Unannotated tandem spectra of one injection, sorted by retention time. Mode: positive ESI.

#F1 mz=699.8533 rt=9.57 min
117.0961 (238) 175.1371 (162) 223.0676 (396) 285.0127 (265) 299.0645 (500) 355.0721 (1000) 356.0730 (206) 359.0304 (399) 371.1030 (250) 429.0921 (214) 505.3342 (148) 697.4524 (311) 697.7935 (365) 698.1252 (235)

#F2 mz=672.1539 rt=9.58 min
87.0503 (410) 89.0644 (381) 99.0860 (446) 115.0803 (408) 117.0951 (1000) 133.0906 (434) 157.1272 (522) 175.1374 (721) 389.2505 (387) 447.2946 (314) 505.3290 (398) 563.3808 (310) 669.1092 (350) 669.4391 (345)

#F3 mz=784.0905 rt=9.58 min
117.0955 (814) 157.1080 (383) 175.1376 (844) 233.1779 (504) 389.2536 (639) 447.2946 (762) 505.3363 (633) 563.3763 (565) 621.4196 (676) 679.4623 (487) 780.8498 (791) 781.1857 (1000) 781.5194 (868) 781.8538 (399)

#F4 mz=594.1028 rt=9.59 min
99.0858 (305) 117.0958 (688) 175.1369 (555) 233.1771 (287) 313.2033 (339) 331.2102 (358) 389.2540 (717) 405.2476 (480) 446.2837 (276) 447.2944 (1000) 505.3366 (691) 563.3791 (725) 579.3720 (384) 591.3930 (255)

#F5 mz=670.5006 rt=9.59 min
87.0495 (352) 99.0849 (341) 117.0961 (1000) 133.0903 (550) 175.1368 (821) 177.1155 (293) 233.1778 (427) 389.2520 (468) 447.2914 (518) 505.3335 (521) 563.3716 (293) 668.1017 (319) 668.4326 (311) 668.7723 (488)

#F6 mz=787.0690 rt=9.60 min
117.0958 (811) 157.1261 (381) 175.1373 (613) 186.1281 (470) 233.1782 (388) 331.2122 (325) 389.2534 (697) 447.2960 (1000) 505.3355 (850) 563.3790 (809) 621.4193 (679) 679.4623 (652) 737.5011 (513) 785.5337 (367)

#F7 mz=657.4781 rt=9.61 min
87.0489 (566) 89.0644 (455) 115.0807 (579) 117.0953 (915) 133.0906 (880) 157.1271 (621) 175.1375 (1000) 233.1787 (455) 389.2535 (502) 419.2627 (405) 447.2943 (418) 505.3356 (444) 637.4104 (416) 654.4316 (463)

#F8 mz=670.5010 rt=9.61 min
117.0953 (1000) 133.0901 (544) 157.1265 (523) 175.1374 (756) 233.1763 (394) 349.1864 (327) 389.2509 (624) 447.2911 (730) 505.3315 (569) 563.3750 (469) 621.4199 (410) 668.1062 (590) 668.4377 (928) 668.7759 (565)

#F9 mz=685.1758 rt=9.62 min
87.0491 (239) 99.0855 (280) 117.0959 (647) 133.0894 (251) 175.1374 (536) 389.2510 (441) 447.2930 (447) 505.3348 (417) 563.3768 (406) 621.4184 (321) 679.4606 (337) 682.7802 (845) 683.1160 (1000) 683.4431 (662)

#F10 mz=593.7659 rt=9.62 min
87.0493 (383) 117.0945 (360) 175.1359 (487) 233.1791 (477) 313.1989 (526) 389.2531 (875) 417.2699 (360) 447.2971 (1000) 463.2858 (334) 505.3358 (952) 563.3759 (638) 579.3743 (319) 591.3872 (381) 591.6367 (361)

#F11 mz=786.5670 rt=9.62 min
99.0852 (351) 117.0955 (1000) 157.1075 (305) 157.1264 (375) 175.1371 (650) 186.1275 (481) 389.2528 (645) 447.2945 (866) 505.3362 (911) 563.3774 (764) 621.4189 (801) 679.4607 (519) 680.4625 (305) 737.5020 (533)

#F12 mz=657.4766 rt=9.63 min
99.0859 (322) 115.0802 (361) 117.0955 (1000) 133.0903 (386) 175.1365 (533) 233.1782 (310) 313.2028 (314) 389.2530 (496) 447.2932 (638) 479.2835 (284) 505.3348 (516) 563.3755 (409) 621.4216 (407) 653.4119 (289)

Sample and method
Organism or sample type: Mus musculus
Mass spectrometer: impact
Preparation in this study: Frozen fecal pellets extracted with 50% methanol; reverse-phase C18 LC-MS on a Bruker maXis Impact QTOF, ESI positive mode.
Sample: extract: 50% methanol; material: feces; health: healthy; method: LC-MS C18 positive ESI, maXis Impact; time: day 3 post-infection; latitude and longitude as deposited: 32.84 N, 117.26 W; treatment: uninfected control; infection phase: post
Keywords: Chagas, fecal, Trypanosoma cruzi
